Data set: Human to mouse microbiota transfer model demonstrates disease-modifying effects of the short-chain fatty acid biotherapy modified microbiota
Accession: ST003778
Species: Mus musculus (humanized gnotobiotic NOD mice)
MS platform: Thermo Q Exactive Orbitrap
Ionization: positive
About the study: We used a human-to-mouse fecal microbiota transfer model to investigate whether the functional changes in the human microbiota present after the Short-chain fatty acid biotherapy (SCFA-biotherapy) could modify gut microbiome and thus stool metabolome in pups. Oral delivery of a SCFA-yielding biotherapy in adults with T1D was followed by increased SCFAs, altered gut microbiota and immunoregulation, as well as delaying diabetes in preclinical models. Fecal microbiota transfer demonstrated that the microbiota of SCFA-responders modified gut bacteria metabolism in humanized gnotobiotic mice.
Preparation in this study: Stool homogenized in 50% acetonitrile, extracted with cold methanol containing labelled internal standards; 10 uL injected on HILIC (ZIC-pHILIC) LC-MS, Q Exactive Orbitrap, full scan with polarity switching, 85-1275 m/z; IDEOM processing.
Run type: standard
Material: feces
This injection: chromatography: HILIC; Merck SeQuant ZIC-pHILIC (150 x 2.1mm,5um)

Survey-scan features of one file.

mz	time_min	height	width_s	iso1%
200.165	27.50	5.0e5	28	-
117.070	27.50	4.2e5	20	-
286.201	27.50	4.1e5	6	-
138.092	27.50	2.7e5	10	-
154.123	27.51	5.9e5	27	-
394.313	27.51	4.7e5	6	-
250.051	27.51	4.4e5	6	-
239.175	27.51	4.4e5	15	-
211.170	27.51	3.8e5	9	-
261.160	27.53	5.9e5	24	-
259.169	27.53	5.5e5	19	-
228.150	27.53	5.5e5	22	-
223.181	27.53	5.2e5	19	-
159.113	27.53	4.7e5	21	-
128.107	27.53	4.1e5	21	-
224.186	27.54	5.4e5	21	-
85.189	27.54	5.0e5	65	-
241.191	27.54	4.5e5	12	-
169.876	27.54	3.0e5	16	-
274.181	27.56	5.6e5	30	-
256.264	27.56	5.4e5	19	-
117.091	27.56	5.3e5	23	-
235.181	27.56	4.5e5	10	-
234.148	27.56	4.2e5	15	-
92.043	27.56	4.2e5	28	-
210.149	27.56	3.7e5	44	-
85.127	27.56	3.7e5	35	-
127.087	27.56	3.7e5	13	-
183.175	27.57	5.9e5	21	-
316.285	27.57	5.3e5	16	-
89.071	27.57	5.1e5	31	-
128.071	27.57	4.4e5	35	-
185.129	27.57	3.3e5	15	-
97.684	27.59	5.9e5	27	-
374.237	27.60	5.6e5	23	-
219.048	27.60	4.1e5	14	-
191.165	27.60	3.8e5	6	-
703.501	27.62	4.9e5	7	-
113.071	27.62	4.5e5	38	-
169.134	27.63	4.4e5	14	-
142.087	27.63	3.6e5	21	-
151.087	27.63	2.7e5	6	-
229.191	27.65	4.0e5	8	-
286.311	27.65	2.9e5	6	-
340.433	27.66	4.6e5	17	-
209.155	27.66	4.0e5	10	-
143.118	27.66	3.6e5	11	-
219.175	27.66	3.5e5	9	-
221.138	27.66	2.6e5	8	-
239.175	27.68	3.8e5	5	-
404.234	27.70	5.5e5	14	-
340.350	27.70	4.8e5	7	-
213.178	27.71	5.6e5	26	-
193.134	27.71	3.7e5	10	-
155.082	27.73	5.0e5	28	-
164.107	27.73	3.3e5	13	-
178.123	27.74	4.7e5	21	-
464.335	27.74	4.0e5	12	-
679.633	27.76	5.0e5	8	-
379.238	27.80	3.3e5	7	-
145.097	27.80	2.4e5	10	-
340.414	27.82	4.2e5	7	-
302.566	27.82	3.5e5	10	-
461.857	27.83	4.0e5	13	-
239.175	27.83	3.4e5	7	-
150.092	27.83	3.4e5	18	-
271.227	27.85	5.9e5	30	-
680.453	27.85	4.3e5	7	-
288.253	27.85	3.4e5	6	-
193.097	27.86	4.7e5	55	-
566.428	27.86	3.8e5	15	-
195.102	27.86	2.4e5	5	-
162.929	27.88	3.4e5	18	-
231.124	27.88	2.5e5	8	-
452.358	27.89	5.1e5	47	-
159.158	27.89	2.1e5	5	-
158.118	27.91	2.3e5	6	-
116.071	27.91	1.8e5	8	-
337.198	27.93	5.4e5	36	-
97.991	27.93	5.3e5	46	-
139.018	27.93	5.1e5	29	-
130.123	27.93	3.0e5	6	-
703.502	27.93	2.6e5	7	-
302.565	27.94	3.7e5	16	-
136.076	27.96	3.0e5	19	-
680.453	27.97	4.0e5	22	-
227.139	27.99	4.7e5	13	-
183.080	27.99	2.8e5	9	-
340.090	28.00	4.4e5	19	-
227.213	28.00	3.9e5	12	-
250.051	28.03	5.3e5	34	-
122.060	28.05	4.4e5	20	-
498.319	28.05	3.5e5	7	-
141.114	28.05	3.0e5	23	-
202.922	28.05	2.8e5	17	-
165.066	28.06	5.5e5	18	-
304.249	28.06	3.1e5	7	-
288.092	28.06	2.1e5	6	-
152.107	28.06	1.7e5	8	-
227.195	28.11	4.2e5	7	-
461.856	28.11	3.8e5	24	-
110.060	28.11	2.3e5	5	-
186.149	28.11	2.2e5	6	-
226.200	28.11	2.1e5	9	-
374.237	28.13	3.8e5	5	-
340.705	28.14	4.6e5	18	-
142.087	28.14	3.1e5	14	-
195.102	28.14	2.4e5	12	-
190.108	28.14	2.2e5	14	-
340.427	28.17	4.1e5	4	-
404.234	28.17	3.6e5	12	-
275.176	28.17	3.3e5	29	-
173.129	28.17	2.8e5	19	-
88.076	28.17	2.1e5	8	-
340.103	28.19	3.6e5	4	-
130.967	28.19	2.9e5	28	-
241.155	28.20	3.4e5	16	-
198.149	28.22	3.3e5	7	-
128.071	28.22	2.4e5	7	-
188.129	28.22	2.1e5	8	-
122.096	28.23	2.6e5	6	-
200.165	28.23	1.9e5	16	-
227.138	28.25	4.1e5	4	-
153.091	28.25	1.5e5	9	-
340.416	28.26	3.9e5	5	-
277.731	28.26	3.7e5	22	-
453.222	28.30	4.3e5	6	-
272.259	28.30	3.3e5	25	-
159.113	28.30	2.8e5	17	-
95.060	28.31	4.4e5	52	-
168.066	28.31	2.2e5	8	-
453.451	28.33	5.7e5	15	-
340.830	28.33	4.2e5	15	-
164.079	28.33	2.4e5	19	-
147.960	28.33	2.2e5	8	-
404.732	28.34	3.3e5	20	-
288.093	28.34	3.0e5	12	-
180.066	28.34	2.8e5	35	-
235.080	28.34	2.7e5	6	-
214.100	28.34	2.7e5	25	-
299.259	28.34	2.7e5	25	-
128.071	28.34	2.3e5	20	-
370.233	28.34	2.2e5	9	-
169.123	28.34	2.1e5	7	-
116.071	28.34	2.0e5	21	-
384.222	28.36	3.6e5	14	-
319.055	28.36	2.9e5	71	-
154.123	28.36	2.8e5	21	-
182.154	28.36	1.9e5	7	-
250.119	28.37	4.2e5	55	-
227.195	28.37	3.2e5	13	-
151.097	28.37	2.8e5	13	-
173.129	28.37	2.6e5	9	-
214.181	28.37	2.5e5	17	-
212.129	28.37	2.0e5	6	-
169.877	28.37	1.8e5	13	-
253.192	28.39	3.5e5	11	-
469.339	28.39	3.0e5	13	-
294.207	28.40	4.1e5	22	-
198.149	28.40	2.3e5	7	-
128.107	28.40	2.1e5	5	-
295.237	28.40	2.1e5	9	-
145.986	28.40	1.9e5	11	-
453.258	28.42	4.9e5	10	-
332.258	28.42	3.4e5	20	-
566.428	28.42	2.8e5	20	-
197.129	28.42	1.9e5	15	-
243.207	28.43	3.2e5	27	-
163.133	28.43	3.0e5	17	-
198.186	28.43	2.2e5	16	-
253.180	28.43	1.7e5	17	-
374.237	28.45	2.4e5	13	-
145.097	28.45	2.2e5	21	-
226.180	28.45	1.8e5	13	-
498.343	28.47	3.9e5	16	-
137.071	28.47	2.3e5	21	-
105.070	28.47	1.8e5	5	-
343.294	28.48	5.5e5	14	-
193.134	28.48	2.7e5	17	-
210.149	28.48	2.2e5	14	-
103.087	28.50	5.9e5	8	-
340.178	28.50	5.6e5	5	-
113.071	28.50	3.2e5	30	-
98.071	28.50	3.0e5	5	-
85.076	28.50	3.0e5	8	-
247.180	28.50	2.6e5	15	-
128.082	28.50	2.4e5	13	-
111.056	28.50	2.1e5	21	-
310.243	28.51	2.0e5	6	-
157.098	28.51	1.7e5	13	-
195.114	28.51	1.1e5	12	-
340.315	28.53	5.0e5	7	-
453.240	28.53	3.9e5	11	-
227.139	28.53	2.7e5	13	-
703.501	28.53	1.5e5	8	-
182.010	28.54	5.9e5	19	-
159.113	28.54	2.0e5	5	-
302.566	28.54	1.9e5	9	-
158.118	28.54	1.7e5	11	-
292.190	28.54	1.5e5	9	-
136.076	28.54	1.4e5	27	-
243.170	28.54	1.3e5	8	-
186.149	28.54	1.2e5	11	-
352.253	28.56	2.7e5	6	-
218.155	28.56	2.2e5	11	-
329.007	28.56	1.7e5	7	-
288.093	28.56	1.6e5	9	-
127.087	28.57	2.0e5	16	-
340.104	28.57	1.6e5	7	-
105.034	28.57	1.5e5	7	-
160.097	28.57	1.3e5	31	-
165.049	28.59	3.4e5	16	-
340.805	28.59	3.0e5	7	-
250.052	28.59	1.7e5	43	-
286.201	28.59	1.5e5	6	-
112.051	28.59	1.2e5	8	-
118.065	28.59	1.2e5	10	-
125.071	28.59	9.8e4	12	-
156.077	28.59	9.3e4	10	-
267.149	28.61	1.7e5	114	-
145.986	28.61	1.6e5	10	-
229.200	28.61	1.2e5	27	-
105.070	28.61	1.1e5	9	-
115.087	28.64	1.1e5	19	-
226.200	28.65	1.1e5	19	-
231.124	28.65	1.0e5	13	-
339.345	28.65	1.0e5	6	-
152.017	28.67	3.5e5	18	-
136.062	28.67	1.2e5	34	-
124.087	28.76	9.0e4	20	-
138.067	28.80	1.0e5	41	-
212.117	28.81	1.1e5	53	-
212.074	28.83	1.1e5	48	-
212.130	28.86	1.2e5	8	-
340.330	28.86	1.1e5	8	-
298.909	28.96	1.2e5	58	-
89.071	28.98	2.0e5	59	-
232.937	28.98	1.4e5	62	-
404.033	28.99	9.7e4	43	-
167.059	29.01	9.3e4	14	-
107.967	29.04	5.2e5	122	-
110.071	29.11	1.8e5	14	-
277.923	29.11	1.1e5	19	-
340.328	29.11	9.4e4	6	-
192.945	29.12	1.4e5	55	-
103.087	29.22	3.1e5	9	-
119.082	29.22	2.4e5	9	-
340.226	29.22	1.2e5	55	-
128.082	29.24	2.0e5	16	-
198.128	29.25	1.4e5	27	-
103.087	29.41	3.6e5	7	-
119.082	29.41	3.2e5	8	-
212.129	29.45	9.9e4	20	-
103.087	29.51	5.8e5	5	-
119.082	29.51	4.7e5	11	-
85.076	29.51	3.4e5	4	-
110.071	29.51	1.7e5	12	-
161.071	29.51	9.4e4	50	-
101.071	29.59	1.7e5	11	-
340.191	29.66	8.9e4	18	-
340.328	29.68	9.9e4	13	-
103.087	29.74	4.4e5	6	-
119.082	29.74	4.2e5	5	-
85.051	29.82	9.6e4	86	-
103.087	29.89	5.3e5	6	-
110.071	29.89	2.0e5	8	-
340.335	30.00	9.4e4	11	-
103.087	30.07	3.1e5	6	-
122.072	30.07	2.2e5	7	-
103.087	30.15	2.9e5	4	-
103.087	30.30	3.4e5	4	-
119.082	30.30	3.2e5	4	-
85.076	30.30	1.3e5	9	-
166.089	30.41	1.3e5	19	-
103.087	30.47	2.0e5	4	-
166.089	30.49	1.6e5	61	-
340.179	30.59	8.9e4	25	-
340.193	30.60	1.5e5	16	-
103.087	30.64	5.6e5	4	-
119.082	30.64	4.6e5	8	-
110.071	30.64	1.7e5	6	-
340.316	30.69	9.8e4	51	-
119.082	30.78	3.0e5	5	-
103.087	30.80	4.4e5	5	-
110.071	30.80	2.1e5	4	-
128.082	30.80	2.1e5	4	-
101.071	30.80	1.4e5	6	-
124.087	30.80	1.3e5	4	-
340.294	30.90	1.3e5	39	-
103.087	30.98	3.7e5	5	-
103.087	31.09	3.6e5	4	-
103.087	31.25	2.4e5	10	-
102.034	31.32	1.6e5	4	-
122.547	31.32	1.1e5	4	-
97.991	31.35	2.5e5	46	-
340.294	31.38	1.1e5	14	-
103.087	31.47	2.8e5	6	-
119.082	31.47	2.1e5	5	-
85.076	31.48	1.3e5	13	-
110.071	31.48	1.2e5	9	-
340.294	31.69	1.1e5	16	-
100.112	31.71	1.2e5	16	-
166.089	31.71	1.1e5	36	-
